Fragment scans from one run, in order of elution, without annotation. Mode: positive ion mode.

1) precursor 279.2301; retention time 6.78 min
190.9641 | 100; 184.0753 | 64; 136.9330 | 50;
104.1118 | 42; 172.9544 | 41; 216.9802 | 41;
118.9256 | 34; 154.9447 | 26; 125.0037 | 25;
131.0048 | 19; 228.9788 | 16; 95.0909 | 15;
149.0156 | 15; 162.9496 | 14; 198.9713 | 14;
112.9938 | 12; 98.9885 | 11; 81.0754 | 11;
86.1009 | 10; 217.9892 | 10; 192.9582 | 10;
167.0214 | 9

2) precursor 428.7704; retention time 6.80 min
184.0729 | 100; 240.1008 | 79; 104.1109 | 48;
353.1987 | 45; 339.2216 | 40; 281.1547 | 35;
258.0354 | 34; 335.1857 | 32; 172.9601 | 30;
185.0835 | 23; 357.2281 | 23; 216.9731 | 20;
169.0532 | 20; 272.1447 | 20; 426.1873 | 19;
254.9984 | 19; 296.0507 | 18; 330.0270 | 16;
180.9642 | 16; 427.2082 | 14; 244.0267 | 14;
246.9809 | 14

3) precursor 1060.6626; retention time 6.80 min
544.3356 | 100; 104.1100 | 39; 545.3430 | 36;
522.3533 | 23; 518.3133 | 22; 496.3361 | 17;
542.3196 | 15; 485.2627 | 12; 480.3055 | 9;
502.3015 | 9; 184.0760 | 8; 523.3685 | 7;
546.3479 | 6; 540.3391 | 5; 533.3483 | 5;
537.2493 | 4; 497.3494 | 4; 532.2741 | 4;
858.4493 | 4; 262.1233 | 4

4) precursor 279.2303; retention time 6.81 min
190.9647 | 100; 184.0744 | 39; 172.9547 | 33;
136.9330 | 29; 154.9433 | 25; 104.1101 | 25;
125.0022 | 23; 216.9784 | 23; 131.0047 | 15;
180.9597 | 14; 118.9238 | 11; 198.9672 | 11;
149.0139 | 10; 86.1028 | 9; 135.9257 | 8;
102.9283 | 8; 91.0608 | 7; 95.0907 | 7;
192.9557 | 6; 81.0756 | 6; 228.9733 | 6;
208.9756 | 5

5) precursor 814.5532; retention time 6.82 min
518.3204 | 100; 104.1120 | 44; 459.2447 | 29;
519.3194 | 25; 184.0752 | 18; 544.3380 | 15;
460.2456 | 9; 485.2564 | 9; 545.3347 | 7;
522.3474 | 5; 475.2162 | 4; 520.3261 | 3;
393.2515 | 3; 518.2441 | 3; 496.3363 | 3;
313.2734 | 3; 516.2997 | 3; 486.2649 | 3;
339.2896 | 2; 344.1851 | 2; 473.2633 | 2;
523.3000 | 2

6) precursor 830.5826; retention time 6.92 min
532.3359 | 100; 473.2603 | 28; 533.3398 | 21;
104.1115 | 19; 534.3413 | 6; 474.2682 | 5;
530.3537 | 3; 184.0772 | 3; 529.2480 | 2;
530.2489 | 2; 105.1138 | 1; 533.2737 | 1

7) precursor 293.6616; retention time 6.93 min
184.0744 | 100; 104.1094 | 25; 216.9808 | 23;
154.9458 | 20; 228.9789 | 18; 125.0025 | 16;
112.9960 | 14; 131.0076 | 14; 246.9876 | 12;
198.9648 | 11; 190.9621 | 10; 240.1017 | 9;
167.0772 | 8; 126.0066 | 7; 181.0256 | 7;
136.9307 | 7; 204.9765 | 7; 149.0142 | 7;
172.9457 | 7; 254.9870 | 6; 221.0343 | 6;
123.1198 | 6

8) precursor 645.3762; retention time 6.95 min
341.3029 | 100; 188.0934 | 45; 342.3070 | 26;
560.3336 | 22; 220.0377 | 18; 152.0734 | 13;
140.0731 | 13; 122.0630 | 13; 542.3215 | 11;
206.1030 | 10; 294.0709 | 10; 170.0824 | 9;
561.3364 | 7; 543.3251 | 4; 189.0971 | 3;
250.0475 | 3; 276.0616 | 3; 608.3556 | 3;
590.3426 | 3; 123.0643 | 2; 106.0707 | 2;
343.3105 | 2

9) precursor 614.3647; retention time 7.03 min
341.3040 | 100; 158.0836 | 30; 220.0396 | 22;
176.0937 | 21; 560.3364 | 16; 140.0739 | 15;
342.3065 | 15; 294.0721 | 13; 177.0996 | 11;
317.2037 | 11; 523.2242 | 9; 542.3165 | 7;
184.0784 | 6; 337.2116 | 5; 449.2012 | 5;
122.0669 | 5; 201.1677 | 5; 267.2713 | 5;
159.0899 | 5; 313.2785 | 5; 221.0349 | 4;
548.3328 | 4

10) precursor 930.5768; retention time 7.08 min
341.3023 | 100; 342.3040 | 22; 482.3193 | 18;
343.3068 | 5; 464.3269 | 3; 483.3239 | 3;
104.1121 | 3; 310.3057 | 2; 313.2682 | 2;
257.1195 | 2; 496.3384 | 2; 449.2542 | 2;
580.2692 | 2; 416.2101 | 2; 545.3215 | 2;
217.0746 | 2; 485.2292 | 1; 605.2010 | 1;
394.3514 | 1; 462.3068 | 1; 522.3062 | 1;
216.0648 | 1

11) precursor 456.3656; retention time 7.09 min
456.3654 | 100; 102.0956 | 77; 315.1707 | 20;
240.0995 | 16; 313.2679 | 9; 137.1319 | 6;
86.1023 | 5; 450.2102 | 5; 314.2693 | 5;
146.0973 | 5; 213.0271 | 5; 312.1982 | 5;
136.9350 | 5; 191.0607 | 4; 317.1776 | 4;
216.9826 | 4; 109.1035 | 4; 257.0696 | 4;
176.0808 | 4; 228.9649 | 4; 120.1077 | 4;
449.7201 | 4

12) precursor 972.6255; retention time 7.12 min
524.3692 | 100; 525.3710 | 30; 184.0746 | 16;
526.3130 | 9; 341.3026 | 9; 546.3487 | 6;
526.3826 | 3; 527.3139 | 3; 522.3518 | 3;
496.3414 | 3; 559.2897 | 2; 488.2686 | 2;
547.3574 | 2; 506.3564 | 2; 175.1209 | 2;
185.0853 | 1; 527.3840 | 1; 431.2353 | 1;
342.3087 | 1; 489.2516 | 1; 104.1111 | 1;
317.1917 | 1

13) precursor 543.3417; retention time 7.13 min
487.2768 | 100; 146.9844 | 55; 341.3050 | 42;
184.0748 | 12; 485.2615 | 10; 488.2812 | 8;
104.1102 | 7; 342.3075 | 6; 477.2260 | 5;
86.1024 | 4; 240.0944 | 3; 495.2389 | 3;
164.9962 | 2; 486.2665 | 2; 363.2846 | 2;
524.3682 | 2; 105.1149 | 1; 478.2211 | 1;
506.3662 | 1; 241.1062 | 1; 534.2358 | 1;
185.0755 | 1

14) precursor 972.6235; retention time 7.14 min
524.3713 | 100; 525.3720 | 32; 526.3134 | 25;
341.2998 | 13; 496.3336 | 12; 482.3254 | 12;
488.2542 | 10; 184.0764 | 8; 246.1615 | 8;
527.3040 | 7; 504.2948 | 7; 526.3747 | 6;
546.3475 | 6; 175.1208 | 6; 431.2426 | 5;
559.2977 | 4; 522.3537 | 4; 483.3326 | 4;
968.5362 | 4; 317.1987 | 3; 186.0800 | 3;
356.1949 | 3

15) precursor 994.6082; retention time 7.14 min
546.3495 | 100; 482.3219 | 88; 341.3000 | 68;
504.3062 | 54; 524.3657 | 36; 483.3212 | 31;
547.3452 | 31; 184.0739 | 26; 464.3088 | 19;
518.3177 | 18; 510.3571 | 17; 548.2904 | 16;
104.1103 | 14; 487.2858 | 13; 526.2731 | 12;
422.2755 | 12; 461.2617 | 11; 549.3001 | 11;
505.3155 | 11; 342.3114 | 10; 487.2607 | 9;
497.3374 | 9

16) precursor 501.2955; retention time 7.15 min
461.2620 | 100; 341.3044 | 16; 443.2509 | 13;
462.2654 | 8; 477.2263 | 5; 195.0055 | 3;
495.2402 | 3; 164.0124 | 3; 342.3026 | 2;
120.9686 | 2; 146.0002 | 2; 381.3030 | 2;
184.0760 | 2; 496.2337 | 1; 364.9697 | 1;
308.9439 | 1; 444.2625 | 1; 478.2263 | 1

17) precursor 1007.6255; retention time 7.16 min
482.3221 | 100; 524.3681 | 96; 184.0742 | 47;
341.3035 | 32; 525.3721 | 27; 483.3253 | 26;
464.3101 | 17; 526.2940 | 10; 342.3068 | 8;
526.3788 | 5; 522.3531 | 5; 484.3268 | 5;
504.3013 | 5; 465.3109 | 4; 421.2656 | 4;
527.2971 | 3; 523.3546 | 2; 506.3569 | 2;
185.0795 | 2; 1001.5809 | 2; 505.3076 | 2;
546.3496 | 2

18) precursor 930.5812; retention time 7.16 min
482.3220 | 100; 341.3035 | 46; 464.3134 | 30;
483.3257 | 26; 524.3648 | 10; 342.3020 | 10;
184.0736 | 9; 310.3057 | 7; 216.0622 | 5;
421.2663 | 4; 465.3163 | 4; 525.3726 | 3;
484.3272 | 3; 198.0544 | 3; 422.2748 | 2;
526.2820 | 2; 504.3036 | 2; 546.3504 | 2;
467.2624 | 2; 142.0283 | 2; 485.3325 | 1;
313.2682 | 1

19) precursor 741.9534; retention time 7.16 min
482.3206 | 100; 341.3041 | 67; 483.3266 | 39;
464.3110 | 21; 342.3079 | 17; 504.2964 | 10;
421.2692 | 10; 465.3144 | 7; 216.0632 | 5;
482.2632 | 4; 484.3188 | 4; 310.3084 | 4;
343.3111 | 4; 505.3012 | 3; 466.3178 | 3;
600.2263 | 3; 643.2761 | 2; 184.0714 | 2;
482.2288 | 2; 461.2642 | 2; 341.2219 | 2;
526.2901 | 2

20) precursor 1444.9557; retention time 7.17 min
482.3212 | 100; 963.6398 | 31; 483.3244 | 25;
964.6425 | 16; 965.6474 | 4; 484.3288 | 4;
464.3113 | 3; 341.3037 | 3; 966.6498 | 1

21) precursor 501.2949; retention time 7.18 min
461.2614 | 100; 341.3026 | 17; 443.2495 | 13;
477.2238 | 7; 462.2652 | 6; 495.2358 | 4;
195.0047 | 3; 164.0105 | 2; 342.3065 | 2;
478.2285 | 2; 381.2952 | 2; 145.9997 | 2;
364.9695 | 2; 120.9696 | 2; 308.9484 | 1

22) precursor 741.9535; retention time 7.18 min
482.3220 | 100; 341.3022 | 65; 483.3241 | 32;
464.3129 | 24; 342.3042 | 11; 421.2668 | 9;
216.0624 | 6; 465.3124 | 6; 484.3278 | 6;
504.3038 | 6; 310.3088 | 4; 582.2284 | 3;
643.2767 | 2; 311.3122 | 2; 198.0529 | 2;
422.2746 | 2; 526.2947 | 2; 461.2736 | 2;
466.3217 | 2; 505.3067 | 1; 343.3024 | 1;
485.3313 | 1

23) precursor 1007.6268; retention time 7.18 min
482.3210 | 100; 524.3674 | 65; 184.0754 | 31;
341.3033 | 30; 483.3248 | 25; 464.3117 | 22;
525.3713 | 18; 342.3068 | 7; 526.2938 | 6;
421.2682 | 5; 465.3159 | 5; 484.3263 | 4;
522.3552 | 4; 526.3731 | 3; 504.3055 | 2;
523.3534 | 2; 310.3109 | 2; 185.0782 | 2;
527.2934 | 2; 422.2691 | 1; 216.0635 | 1;
506.3617 | 1

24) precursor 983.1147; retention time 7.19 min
504.3034 | 100; 482.3210 | 81; 483.3249 | 22;
505.3078 | 22; 341.3023 | 9; 464.3106 | 7;
496.3369 | 4; 497.3405 | 4; 484.3298 | 4;
465.3135 | 3; 506.3091 | 2; 342.3105 | 2;
498.3438 | 2; 356.1871 | 1

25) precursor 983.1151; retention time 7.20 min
504.3044 | 100; 482.3223 | 61; 505.3075 | 16;
483.3289 | 12; 341.3022 | 8; 464.3127 | 6;
524.3657 | 3; 496.3350 | 3; 506.3057 | 3;
342.3106 | 2; 484.3381 | 2; 497.3434 | 2;
546.3494 | 2; 465.3216 | 1; 356.1926 | 1;
461.2651 | 1; 485.3380 | 1; 454.2941 | 1

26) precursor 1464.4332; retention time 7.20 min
482.3219 | 100; 524.3686 | 52; 963.6456 | 41;
504.3017 | 33; 985.6263 | 24; 964.6345 | 22;
483.3235 | 17; 525.3721 | 17; 496.3405 | 11;
965.6567 | 9; 986.6311 | 8; 546.3542 | 7;
484.3144 | 6; 964.5800 | 6; 963.5654 | 5;
1008.6640 | 5; 505.3154 | 4; 620.3311 | 4;
341.3026 | 4; 1005.6740 | 4; 482.2579 | 3;
524.4985 | 3

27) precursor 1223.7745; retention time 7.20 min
482.3226 | 100; 483.3242 | 21; 963.6451 | 13;
524.3755 | 9; 964.6279 | 7; 964.6704 | 5;
504.3040 | 5; 484.3330 | 5; 496.3280 | 5;
505.3151 | 5; 341.3046 | 4; 464.3123 | 4;
525.3699 | 3; 1007.6304 | 3; 465.3134 | 3;
526.3707 | 3; 1008.6057 | 3; 985.6249 | 2;
965.6454 | 2; 104.1095 | 2; 546.3467 | 2;
986.6270 | 2

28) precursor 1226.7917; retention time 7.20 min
482.3235 | 100; 483.3313 | 28; 524.3713 | 17;
504.3050 | 16; 963.6375 | 15; 964.6494 | 12;
525.3815 | 7; 1007.6397 | 6; 965.6692 | 4;
484.3239 | 3; 547.3508 | 3; 546.3568 | 3;
986.6307 | 3; 496.3312 | 3; 526.3901 | 2;
464.3004 | 2; 341.2963 | 2; 1007.5889 | 2;
482.4079 | 2; 216.0517 | 2; 471.2458 | 2

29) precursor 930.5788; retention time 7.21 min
482.3242 | 100; 341.3043 | 80; 546.3475 | 41;
464.3119 | 37; 524.3688 | 31; 342.3061 | 21;
525.3782 | 21; 483.3296 | 19; 421.2742 | 9;
104.1102 | 9; 184.0780 | 7; 343.3167 | 7;
547.3423 | 7; 487.2818 | 6; 484.3182 | 5;
342.3629 | 5; 422.2641 | 5; 571.8029 | 4;
311.3162 | 4; 526.3055 | 4; 466.2987 | 4;
482.4861 | 4

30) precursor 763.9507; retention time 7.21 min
524.3698 | 100; 184.0748 | 26; 525.3735 | 25;
482.3197 | 23; 504.3031 | 19; 104.1122 | 19;
546.3468 | 13; 341.3069 | 12; 526.3739 | 7;
547.3469 | 7; 464.3107 | 7; 342.3082 | 6;
526.2932 | 4; 525.3080 | 4; 483.3211 | 3;
564.2549 | 3; 506.3690 | 3; 643.2795 | 3;
760.5087 | 2; 527.3849 | 2; 761.5767 | 2;
309.1921 | 2

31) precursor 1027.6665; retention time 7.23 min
546.3500 | 100; 547.3550 | 29; 524.3694 | 27;
104.1115 | 9; 525.3714 | 7; 548.3630 | 6;
487.2805 | 4; 184.0730 | 3; 504.3044 | 2;
548.2901 | 2; 488.2782 | 2; 526.3755 | 1;
549.3625 | 1

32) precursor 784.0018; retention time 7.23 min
524.3697 | 100; 525.3739 | 27; 104.1114 | 25;
546.3508 | 14; 184.0766 | 12; 526.3756 | 9;
547.3557 | 5; 543.3429 | 3; 527.3858 | 2;
506.3586 | 2; 548.3374 | 2; 507.3659 | 1;
487.2767 | 1; 526.2870 | 1; 482.3216 | 1

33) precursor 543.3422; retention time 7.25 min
487.2768 | 100; 104.1112 | 40; 543.3430 | 14;
488.2820 | 9; 506.3572 | 6; 341.3028 | 6;
513.8057 | 5; 524.3669 | 4; 146.9837 | 4;
477.2281 | 3; 86.1020 | 2; 514.3074 | 2;
184.0749 | 2; 240.0989 | 2; 507.3611 | 2;
534.2476 | 2; 495.2354 | 2; 105.1139 | 1;
506.2885 | 1; 525.3703 | 1; 342.3089 | 1

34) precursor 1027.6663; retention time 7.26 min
546.3509 | 100; 524.3688 | 31; 547.3535 | 27;
504.3000 | 11; 104.1115 | 10; 548.2934 | 9;
525.3708 | 9; 548.3573 | 5; 487.2819 | 5;
184.0728 | 3; 549.2983 | 2; 526.3702 | 2;
482.3204 | 2; 461.2697 | 2; 544.3381 | 1;
488.2729 | 1; 505.3001 | 1; 546.2120 | 1;
550.3802 | 1; 483.3193 | 1

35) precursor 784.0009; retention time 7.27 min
524.3666 | 100; 525.3723 | 34; 184.0757 | 27;
546.3503 | 20; 104.1109 | 12; 547.3517 | 10;
526.3668 | 9; 482.3284 | 5; 341.3068 | 4;
464.3099 | 2; 506.3423 | 2; 216.0745 | 2;
483.3350 | 2; 543.3713 | 2; 527.3755 | 1;
488.2794 | 1; 504.2958 | 1; 497.3262 | 1;
477.2251 | 1; 496.3178 | 1; 631.2236 | 1

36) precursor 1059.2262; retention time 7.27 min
524.3684 | 100; 546.3494 | 54; 525.3760 | 22;
547.3541 | 20; 1048.7233 | 9; 1047.7394 | 9;
548.2969 | 8; 526.3779 | 6; 526.3135 | 6;
104.1108 | 5; 1049.7637 | 4; 1049.7274 | 3;
341.2992 | 3; 548.3687 | 3; 508.3039 | 2;
871.4432 | 2; 506.3022 | 2; 506.3634 | 2;
527.3069 | 2; 185.0753 | 2; 557.2502 | 2;
1046.6401 | 2

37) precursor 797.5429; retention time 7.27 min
546.3496 | 100; 524.3669 | 92; 547.3572 | 34;
104.1109 | 30; 525.3719 | 29; 184.0735 | 13;
524.2944 | 8; 487.2831 | 7; 526.3747 | 7;
548.3497 | 6; 526.3027 | 5; 548.2845 | 5;
546.2715 | 4; 104.0919 | 4; 522.3434 | 3;
310.2894 | 3; 482.2870 | 3; 526.4743 | 3;
550.5576 | 3; 488.2753 | 3; 627.4639 | 2

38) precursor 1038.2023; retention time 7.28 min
524.3683 | 100; 546.3476 | 51; 525.3756 | 36;
547.3519 | 23; 526.3169 | 17; 508.3380 | 13;
526.3883 | 8; 509.3298 | 8; 482.3222 | 7;
548.2985 | 5; 546.2792 | 4; 504.3089 | 4;
506.3525 | 4; 527.3173 | 4; 104.1129 | 4;
504.2812 | 3; 510.3478 | 3; 482.2489 | 3;
548.3673 | 3; 505.2964 | 2; 184.0722 | 2;
512.3635 | 2

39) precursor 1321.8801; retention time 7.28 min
524.3675 | 100; 525.3708 | 32; 546.3474 | 17;
1047.7203 | 11; 1048.7358 | 6; 547.3476 | 6;
524.2847 | 5; 548.2881 | 5; 482.3260 | 5;
526.3783 | 5; 184.0759 | 4; 1071.6593 | 4;
504.3076 | 4; 1050.7354 | 3; 527.3209 | 3;
104.1115 | 3; 1070.7346 | 2

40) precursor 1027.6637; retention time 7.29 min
546.3528 | 100; 524.3676 | 41; 547.3549 | 26;
504.3016 | 21; 548.2947 | 20; 104.1120 | 12;
525.3752 | 11; 487.2854 | 9; 341.3029 | 7;
184.0752 | 6; 505.3095 | 5; 526.3174 | 4;
526.3668 | 4; 549.3039 | 3; 548.3663 | 3;
546.2730 | 3; 207.9993 | 3; 482.3246 | 2;
518.3206 | 2; 342.3068 | 2; 461.2640 | 2;
570.2847 | 2

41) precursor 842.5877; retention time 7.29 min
546.3503 | 100; 104.1104 | 24; 487.2792 | 23;
547.3572 | 23; 488.2882 | 8; 524.3689 | 6;
546.2723 | 6; 548.2877 | 4; 525.3677 | 3;
547.4129 | 3; 184.0736 | 2; 548.3715 | 2;
341.2970 | 2; 564.2474 | 2; 489.2766 | 2;
105.1160 | 2; 526.3765 | 1; 284.1199 | 1;
461.2581 | 1; 211.1036 | 1; 242.0504 | 1;
538.3729 | 1

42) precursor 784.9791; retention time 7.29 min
524.3685 | 100; 184.0747 | 47; 546.3508 | 32;
482.3225 | 25; 525.3727 | 23; 104.1115 | 17;
547.3566 | 12; 341.2978 | 6; 342.3038 | 4;
483.3356 | 4; 782.5811 | 4; 343.3078 | 4;
526.3765 | 4; 464.3207 | 3; 506.3607 | 3;
526.3126 | 3; 570.2928 | 3; 105.1172 | 3;
422.2697 | 2; 240.1378 | 2; 315.1338 | 2;
487.2787 | 2

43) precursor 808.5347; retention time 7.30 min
524.3682 | 100; 546.3517 | 37; 525.3705 | 28;
104.1113 | 19; 184.0739 | 14; 341.3042 | 14;
547.3515 | 11; 526.3168 | 10; 527.3289 | 6;
526.3753 | 5; 342.3093 | 5; 421.2700 | 4;
106.0535 | 4; 487.2732 | 4; 570.2922 | 3;
482.3234 | 2; 508.3008 | 2; 527.3849 | 2;
260.0540 | 2; 464.3110 | 2; 89.0505 | 1;
522.3613 | 1

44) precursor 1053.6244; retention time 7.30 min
524.3692 | 100; 526.3126 | 60; 525.3730 | 45;
341.3033 | 30; 527.3172 | 15; 508.3033 | 15;
421.2697 | 10; 526.3755 | 8; 342.3067 | 8;
546.3514 | 7; 106.0548 | 5; 509.3034 | 4;
104.1112 | 4; 528.3185 | 4; 184.0738 | 3;
506.3585 | 3; 422.2708 | 3; 260.0493 | 3;
547.3527 | 2; 570.2782 | 2; 1049.7473 | 2;
527.3808 | 2

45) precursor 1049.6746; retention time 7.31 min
524.3688 | 100; 526.3117 | 33; 525.3715 | 28;
341.3035 | 16; 508.3019 | 8; 1047.7360 | 6;
527.3148 | 6; 421.2685 | 6; 104.1111 | 4;
184.0741 | 4; 342.3059 | 4; 526.3725 | 3;
546.3508 | 3; 106.0546 | 2; 506.3585 | 2;
509.3031 | 2; 422.2732 | 2; 354.2939 | 1;
260.0515 | 1

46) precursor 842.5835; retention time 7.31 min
546.3484 | 100; 487.2802 | 24; 104.1114 | 22;
547.3517 | 21; 524.3583 | 6; 548.3627 | 4;
341.3047 | 4; 488.2831 | 3; 184.0775 | 3;
548.2928 | 3; 547.3004 | 2; 665.2173 | 1;
129.1066 | 1; 564.2593 | 1; 546.2236 | 1;
539.5609 | 1; 518.3068 | 1; 546.1357 | 1;
461.2876 | 1; 549.3513 | 1; 550.3211 | 1;
521.2142 | 1

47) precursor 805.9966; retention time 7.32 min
524.3667 | 100; 525.3693 | 24; 546.3505 | 23;
526.3077 | 15; 104.1102 | 14; 341.3014 | 11;
184.0769 | 9; 421.2676 | 5; 342.3105 | 5;
508.3066 | 4; 526.3672 | 4; 482.3210 | 4;
546.3052 | 4; 506.3668 | 4; 547.3607 | 4;
509.2991 | 3; 260.0469 | 3; 528.3389 | 3;
155.0136 | 3; 504.3157 | 3; 340.1849 | 3;
548.3651 | 2

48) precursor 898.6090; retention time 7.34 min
546.3511 | 100; 547.3547 | 27; 548.2911 | 17;
487.2781 | 16; 104.1107 | 13; 548.3514 | 6;
488.2791 | 4; 341.3055 | 4; 549.2982 | 3;
461.2583 | 2; 208.0017 | 2; 564.2565 | 2;
524.3792 | 2; 106.0527 | 1; 526.3072 | 1

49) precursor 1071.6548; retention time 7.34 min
546.3495 | 100; 548.2917 | 89; 524.3668 | 42;
547.3539 | 27; 550.3834 | 27; 549.2933 | 18;
525.3730 | 12; 551.3995 | 9; 104.1106 | 8;
526.3141 | 7; 487.2755 | 7; 341.3053 | 6;
184.0739 | 5; 548.3637 | 5; 342.3105 | 3;
550.3024 | 3; 544.3279 | 3; 570.2826 | 2;
469.3604 | 2; 571.2672 | 2; 461.2557 | 2;
421.2729 | 2

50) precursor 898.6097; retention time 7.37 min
546.3494 | 100; 547.3547 | 46; 104.1115 | 24;
548.2947 | 19; 487.2746 | 17; 572.3624 | 9;
341.3026 | 7; 573.3606 | 5; 548.3583 | 5;
488.2754 | 5; 513.3041 | 3; 466.3214 | 3;
207.9977 | 3; 546.2841 | 2; 549.3065 | 2;
485.2574 | 2; 185.0818 | 2; 105.1146 | 2;
549.2765 | 2; 461.2662 | 2; 524.3684 | 2;
445.2553 | 2

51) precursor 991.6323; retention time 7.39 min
466.3254 | 100; 524.3698 | 59; 467.3311 | 28;
526.3109 | 16; 341.3040 | 14; 525.3751 | 14;
468.3364 | 12; 508.2954 | 9; 421.2692 | 8;
546.3494 | 8; 448.3128 | 6; 342.2989 | 5;
527.3134 | 4; 184.0710 | 4; 422.2691 | 4;
482.3175 | 3; 548.2788 | 3; 547.3556 | 3;
526.3790 | 3; 469.3408 | 3; 466.2529 | 3;
104.1089 | 3

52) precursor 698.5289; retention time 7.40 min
346.2700 | 100; 347.2727 | 23; 375.2492 | 22;
376.2530 | 4; 348.2760 | 4; 347.2249 | 1;
372.2427 | 1; 477.2270 | 1

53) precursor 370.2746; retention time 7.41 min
335.1864 | 100; 317.1797 | 92; 107.0904 | 67;
121.1046 | 59; 93.0749 | 54; 131.0905 | 52;
261.2200 | 52; 135.1194 | 51; 131.0059 | 50;
119.0893 | 50; 145.1035 | 47; 95.0903 | 46;
167.0240 | 44; 149.0152 | 43; 109.1049 | 37;
149.1344 | 34; 173.1337 | 32; 91.0580 | 31;
133.1039 | 25; 336.1921 | 24; 105.0747 | 23;
318.1830 | 23

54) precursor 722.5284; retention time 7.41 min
375.2491 | 100; 372.2407 | 86; 370.2702 | 57;
372.7433 | 37; 196.1129 | 21; 371.2734 | 14;
335.1891 | 12; 317.1778 | 11; 373.2465 | 7;
391.2155 | 6; 184.0745 | 6; 335.2575 | 6;
367.2258 | 4; 399.2510 | 4; 261.2178 | 4;
346.2712 | 4; 524.3667 | 4; 167.0251 | 3;
341.3057 | 3; 376.2521 | 3; 131.0072 | 3;
336.1897 | 2

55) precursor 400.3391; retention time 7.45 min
85.0332 | 100; 400.3390 | 66; 144.1049 | 17;
341.2670 | 14; 239.2403 | 7; 283.2546 | 7;
145.1019 | 6; 257.2500 | 6; 87.0385 | 4;
342.2703 | 4; 237.2185 | 4; 255.0290 | 3;
86.0391 | 3; 382.9156 | 3; 228.9828 | 3;
109.1071 | 3; 197.0771 | 3; 137.1355 | 3;
129.0766 | 3; 123.0455 | 3; 275.2586 | 3;
358.2346 | 3

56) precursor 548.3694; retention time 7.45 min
461.2603 | 100; 487.2774 | 81; 104.1113 | 58;
184.0751 | 58; 207.9975 | 52; 546.3513 | 41;
341.3034 | 28; 462.2637 | 27; 488.2805 | 25;
443.2479 | 23; 372.2408 | 16; 335.1905 | 11;
196.1125 | 9; 195.0056 | 9; 372.7459 | 8;
146.9852 | 7; 189.9931 | 7; 86.1021 | 6;
489.2806 | 5; 391.2089 | 5; 342.3071 | 5;
185.0799 | 4

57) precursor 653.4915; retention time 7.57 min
351.2481 | 100; 325.2350 | 88; 352.2570 | 27;
326.2395 | 15; 327.2294 | 8; 477.2280 | 8;
353.2525 | 7; 353.1666 | 6; 375.2475 | 6;
341.3107 | 5; 323.1488 | 5; 346.2710 | 5;
131.0093 | 4; 277.1838 | 4; 301.1364 | 4;
225.0717 | 4; 323.2542 | 3; 473.9804 | 3;
296.1133 | 3; 322.2293 | 3

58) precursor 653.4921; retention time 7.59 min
351.2489 | 100; 325.2348 | 36; 352.2520 | 15;
353.2537 | 6; 326.2290 | 6; 327.1574 | 5;
322.2382 | 5; 321.2370 | 4; 323.1490 | 4;
341.3155 | 4; 119.0982 | 3; 323.2536 | 2;
389.2056 | 2; 323.2108 | 2; 495.2383 | 2;
183.1018 | 2; 112.0355 | 2; 311.2557 | 2;
175.0378 | 2; 356.2942 | 2; 263.1289 | 2;
328.2276 | 2

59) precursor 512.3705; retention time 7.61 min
348.2409 | 100; 348.7428 | 46; 311.1878 | 27;
230.1369 | 27; 349.2450 | 15; 329.1974 | 13;
367.2143 | 12; 341.3030 | 12; 311.2582 | 9;
385.2215 | 9; 223.0488 | 6; 368.2205 | 5;
135.1209 | 4; 193.1195 | 4; 237.2214 | 3;
293.1786 | 3; 312.1903 | 3; 167.0241 | 2;
312.2614 | 2; 342.3063 | 2; 349.7423 | 2;
184.1105 | 2

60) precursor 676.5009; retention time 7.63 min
351.2490 | 100; 348.2413 | 31; 352.2521 | 16;
348.7428 | 12; 512.3717 | 4; 349.2430 | 4;
512.8726 | 3

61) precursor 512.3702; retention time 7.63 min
348.2406 | 100; 348.7437 | 39; 230.1354 | 18;
311.1882 | 15; 329.1990 | 11; 367.2129 | 11;
349.2438 | 9; 341.3018 | 9; 311.2567 | 7;
385.2230 | 7; 223.0489 | 5; 342.3055 | 3;
149.0139 | 2; 193.1172 | 2; 349.7451 | 2;
237.2175 | 2; 368.2168 | 2; 293.1768 | 2;
312.1916 | 2; 167.0223 | 2; 368.7520 | 2;
350.2366 | 2

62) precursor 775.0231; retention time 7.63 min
447.2491 | 100; 446.7630 | 61; 448.2498 | 29;
106.0542 | 20; 445.7957 | 15; 341.3071 | 13;
311.2494 | 12; 446.2965 | 11; 444.2493 | 8;
88.0436 | 7; 329.2666 | 7; 237.2217 | 6;
552.2180 | 6; 564.2682 | 6; 312.2582 | 5;
447.7710 | 5; 465.1862 | 5; 433.1990 | 5;
553.2266 | 5; 184.0744 | 5; 539.2302 | 4;
255.2334 | 4

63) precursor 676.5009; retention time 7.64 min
351.2488 | 100; 348.2411 | 19; 352.2523 | 11;
348.7431 | 8; 349.2429 | 2; 512.3721 | 1

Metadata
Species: Mus musculus
Mass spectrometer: maXis 4G
Sample: treatment: PLT bile acid gavage; material: jejunum; extract: methanol-water (7:3)
Dataset: Bile acids gavage experiment
Repository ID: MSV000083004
